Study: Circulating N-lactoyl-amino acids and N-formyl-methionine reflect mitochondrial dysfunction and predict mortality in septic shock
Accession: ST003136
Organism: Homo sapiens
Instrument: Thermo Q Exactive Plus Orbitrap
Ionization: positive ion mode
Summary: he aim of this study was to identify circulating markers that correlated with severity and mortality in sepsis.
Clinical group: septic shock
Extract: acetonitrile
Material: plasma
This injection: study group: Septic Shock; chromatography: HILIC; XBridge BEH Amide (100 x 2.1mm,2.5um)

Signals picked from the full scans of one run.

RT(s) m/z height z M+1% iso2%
196 152.022 1.9e6 - - -
198 115.063 2.9e7 1 4 -
198 228.122 1.1e7 1 5 -
199 114.063 1.3e7 1 5 -
199 114.079 4.0e6 - - -
199 114.051 2.8e6 - - -
200 114.107 4.6e6 - - -
200 114.053 3.8e6 - - -
202 115.050 2.6e6 - - -
202 166.072 2.2e6 - - -
205 312.130 2.1e6 1 13 -
207 247.093 1.8e7 1 10 1
207 115.050 1.5e7 1 4 -
207 260.186 4.6e6 1 14 -
207 229.082 1.9e6 1 12 -
209 271.093 1.3e7 1 13 1
209 139.050 3.6e6 1 6 -
209 257.150 3.0e6 1 14 -
209 116.107 2.1e6 - - -
214 181.053 4.5e7 1 7 4
214 163.042 7.3e6 1 7 5
214 150.113 2.3e6 1 6 -
215 100.050 3.9e6 - - -
215 112.051 3.6e6 1 5 -
216 227.175 3.4e6 1 13 -
220 459.214 1.0e7 1 26 4
220 150.092 4.0e6 1 8 -
221 100.051 1.0e8 1 0 -
221 265.119 6.5e7 1 14 1
221 243.134 2.7e7 1 12 1
221 130.050 9.7e6 1 5 -
221 709.073 2.4e6 1 11 -
221 84.044 2.1e6 1 4 -
222 713.067 5.8e6 1 9 79
222 88.087 5.8e6 1 3 -
222 711.070 5.0e6 1 10 -
222 101.054 3.6e6 1 12 -
222 338.050 3.3e6 - - -
222 717.061 2.8e6 1 7 43
222 340.047 2.7e6 - - -
